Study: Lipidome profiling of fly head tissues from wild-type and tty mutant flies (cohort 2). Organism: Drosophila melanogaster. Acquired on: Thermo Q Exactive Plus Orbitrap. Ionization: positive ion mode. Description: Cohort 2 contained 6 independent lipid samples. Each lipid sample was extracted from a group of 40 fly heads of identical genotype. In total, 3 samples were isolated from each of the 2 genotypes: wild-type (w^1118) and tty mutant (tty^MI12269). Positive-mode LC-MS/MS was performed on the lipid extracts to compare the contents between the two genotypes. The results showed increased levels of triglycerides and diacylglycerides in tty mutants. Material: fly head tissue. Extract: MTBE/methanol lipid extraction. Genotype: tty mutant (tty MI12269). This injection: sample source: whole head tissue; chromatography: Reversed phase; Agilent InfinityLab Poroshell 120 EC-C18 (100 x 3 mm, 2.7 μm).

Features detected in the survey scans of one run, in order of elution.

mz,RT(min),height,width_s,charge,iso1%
870.614,10.73,1.5e5,12,1,66
375.181,10.74,7.5e5,8,1,22
300.199,10.74,5.4e5,8,-,-
575.402,10.74,4.4e5,7,1,40
553.420,10.74,4.1e5,7,1,43
407.349,10.74,4.0e5,13,-,-
381.370,10.74,3.3e5,10,1,25
655.488,10.74,2.9e5,7,-,-
391.154,10.74,2.2e5,9,1,23
400.322,10.74,2.1e5,7,-,-
323.255,10.74,1.9e5,13,-,-
657.405,10.74,1.5e5,7,-,-
397.279,10.74,1.3e5,8,-,-
364.343,10.74,2.5e5,10,-,-
405.278,10.75,4.6e5,9,-,-
441.207,10.75,1.6e5,9,-,-
457.408,10.76,7.7e5,15,-,-
826.588,10.76,1.5e5,10,-,-
386.325,10.77,1.0e6,12,1,22
461.284,10.77,8.0e5,7,1,28
436.305,10.77,4.1e5,11,-,-
402.357,10.78,7.9e5,10,-,-
868.590,10.78,3.0e5,9,2,106
326.305,10.78,2.7e5,8,1,21
429.336,10.78,1.7e5,12,-,-
406.352,10.78,1.7e5,12,-,-
518.475,10.79,6.6e5,13,1,23
348.287,10.79,1.9e5,9,1,29
381.288,10.81,9.5e5,12,-,-
869.593,10.81,2.4e5,11,-,-
847.580,10.81,2.3e5,12,-,-
458.287,10.81,2.2e5,12,1,34
403.360,10.81,2.2e5,9,-,-
338.107,10.81,1.7e5,33,-,-
483.255,10.81,1.4e5,12,-,-
544.337,10.82,2.8e5,12,-,-
478.386,10.82,1.9e5,12,-,-
388.341,10.82,1.8e5,9,-,-
734.986,10.83,4.3e5,11,2,92
735.573,10.83,4.3e5,8,1,43
594.311,10.83,3.9e5,13,-,-
746.479,10.83,2.9e5,12,-,-
968.654,10.83,2.2e5,10,-,-
493.335,10.83,1.7e5,5,-,-
957.663,10.84,1.2e6,9,1,62
450.334,10.84,9.0e5,12,-,-
555.449,10.84,5.5e5,12,1,31
517.366,10.84,4.5e5,15,-,-
550.335,10.84,3.3e5,11,-,-
487.317,10.84,3.1e5,7,2,55
368.425,10.84,2.9e5,10,-,-
782.561,10.84,1.7e5,8,-,-
387.303,10.84,1.6e5,7,-,-
946.672,10.84,1.5e5,6,2,94
468.665,10.84,1.4e5,10,-,-
506.300,10.85,1.3e6,10,1,29
542.321,10.85,3.2e5,8,1,30
980.146,10.85,1.5e5,6,-,-
979.645,10.86,4.4e5,10,1,72
958.165,10.86,3.8e5,7,1,29
588.294,10.86,1.8e5,11,-,-
479.329,10.86,1.7e5,5,-,-
492.332,10.87,1.1e6,15,-,-
569.465,10.87,4.0e5,15,1,31
345.299,10.87,2.9e5,16,-,-
969.155,10.87,2.6e5,9,1,29
756.968,10.87,1.8e5,10,2,95
567.315,10.87,1.6e5,11,-,-
731.977,10.87,1.4e5,8,-,-
735.989,10.87,1.4e5,10,2,62
824.564,10.87,4.5e5,12,2,102
846.577,10.87,4.2e5,15,2,117
518.321,10.87,2.5e5,11,1,33
582.284,10.87,2.0e5,10,1,26
518.370,10.87,1.5e5,11,-,-
411.308,10.88,3.2e5,12,-,-
451.337,10.89,2.6e5,10,-,-
1001.627,10.89,2.2e5,13,-,-
899.503,10.89,2.0e5,22,-,-
969.656,10.89,1.7e5,7,-,-
566.312,10.90,4.9e5,12,-,-
430.258,10.90,3.4e5,28,-,-
723.995,10.90,1.9e5,10,2,89
825.567,10.90,1.9e5,12,-,-
383.313,10.90,1.6e5,11,-,-
742.566,10.90,1.3e5,8,-,-
429.261,10.90,1.3e5,10,-,-
424.282,10.91,5.8e5,7,1,26
745.977,10.91,3.1e5,11,-,-
411.250,10.92,1.4e5,9,-,-
572.317,10.92,1.3e5,12,-,-
473.430,10.93,1.1e6,8,1,30
445.375,10.93,2.6e5,6,-,-
444.379,10.93,2.1e5,6,-,-
543.488,10.93,1.7e5,34,-,-
604.471,10.93,1.7e5,8,-,-
487.446,10.94,3.4e5,8,-,-
803.555,10.94,2.2e5,11,2,54
482.420,10.94,2.1e5,13,1,32
431.384,10.95,5.0e5,8,1,29
802.551,10.96,5.3e5,11,2,68
395.276,10.97,1.4e6,12,1,23
367.281,10.97,9.7e5,16,1,27
484.303,10.97,3.4e5,10,-,-
337.270,10.97,2.0e5,21,1,26
424.263,10.97,1.7e5,10,-,-
494.360,10.97,1.5e5,13,1,33
462.321,10.99,4.2e5,13,1,36
681.503,10.99,2.0e5,5,1,40
786.531,10.99,1.4e5,7,-,-
355.284,11.00,4.7e5,13,1,22
780.538,11.00,3.9e5,13,2,98
362.326,11.00,2.1e5,18,-,-
814.530,11.00,2.6e5,8,1,57
327.218,11.01,5.1e5,12,-,-
390.321,11.01,3.4e5,12,-,-
401.197,11.02,1.2e6,13,-,-
319.194,11.02,4.5e5,11,-,-
417.169,11.02,3.2e5,13,1,29
703.419,11.02,2.5e5,13,-,-
385.219,11.02,1.6e5,12,-,-
423.188,11.02,1.5e5,15,-,-
369.218,11.02,1.4e5,12,-,-
543.382,11.03,1.1e6,11,1,31
337.167,11.03,3.2e5,11,-,-
380.218,11.03,2.8e5,11,-,-
413.319,11.03,2.2e5,10,1,33
621.425,11.03,1.4e5,11,1,55
342.188,11.04,3.2e5,11,-,-
643.407,11.05,1.5e5,11,1,52
533.504,11.06,6.6e5,16,1,40
335.166,11.06,4.7e5,12,1,18
709.436,11.06,3.5e5,13,1,42
419.170,11.06,3.0e5,12,1,19
395.188,11.06,1.8e5,11,-,-
929.655,11.06,1.7e5,11,1,54
719.391,11.06,1.6e5,11,-,-
923.638,11.06,1.6e5,11,-,-
446.280,11.06,1.3e5,12,-,-
379.215,11.06,1.2e6,12,-,-
621.415,11.06,6.6e5,11,1,39
363.237,11.06,5.1e5,11,-,-
599.434,11.06,4.6e5,9,-,-
637.388,11.06,3.4e5,11,1,41
323.255,11.06,2.4e5,12,-,-
737.515,11.06,1.3e5,15,-,-
758.525,11.07,3.0e5,15,2,98
649.458,11.08,1.9e5,11,-,-
305.244,11.09,5.4e5,9,-,-
379.252,11.09,5.1e5,18,-,-
445.277,11.09,4.3e5,13,-,-
416.337,11.09,3.4e5,10,1,21
319.224,11.09,3.3e5,18,-,-
533.494,11.09,2.1e5,12,-,-
600.437,11.09,1.9e5,9,-,-
422.295,11.09,1.6e5,10,-,-
467.223,11.09,1.5e5,18,-,-
597.401,11.10,3.0e5,9,-,-
363.274,11.10,1.7e5,11,-,-
532.491,11.12,1.2e6,13,-,-
421.292,11.12,6.3e5,11,-,-
408.217,11.12,4.9e5,16,-,-
489.217,11.13,3.1e5,20,1,23
402.200,11.13,2.9e5,13,-,-
736.512,11.13,2.7e5,13,-,-
602.356,11.13,2.3e5,11,-,-
687.442,11.13,2.2e5,12,-,-
410.315,11.13,1.8e5,8,-,-
685.425,11.13,1.7e5,14,-,-
553.470,11.13,1.6e5,11,1,43
425.285,11.13,1.5e5,11,-,-
618.330,11.13,1.3e5,11,1,39
445.374,11.13,1.6e5,9,-,-
490.311,11.14,1.4e5,4,-,-
710.530,11.15,2.2e5,5,1,43
483.200,11.15,2.1e5,18,-,-
737.014,11.16,2.4e5,12,-,-
925.519,11.16,2.0e5,29,1,54
362.302,11.16,1.9e5,10,-,-
552.402,11.16,1.7e5,12,-,-
541.470,11.16,1.5e5,7,1,38
714.499,11.19,2.0e5,16,1,33
431.384,11.20,6.1e5,9,1,26
423.344,11.21,1.7e5,13,-,-
715.001,11.21,1.5e5,13,-,-
470.420,11.21,1.5e5,12,-,-
313.211,11.21,1.5e5,11,1,22
473.431,11.22,1.3e6,10,1,32
306.276,11.22,5.6e5,13,1,18
487.447,11.22,4.0e5,11,-,-
510.355,11.25,1.1e6,12,1,26
692.486,11.25,1.6e5,12,-,-
430.258,11.26,3.6e5,11,-,-
532.337,11.26,2.5e5,14,-,-
344.984,11.26,1.4e5,15,-,-
482.360,11.29,2.0e5,12,1,30
566.462,11.29,1.7e5,10,-,-
958.456,11.30,4.0e5,9,1,66
434.375,11.30,1.6e5,10,1,32
916.409,11.32,2.3e5,12,1,62
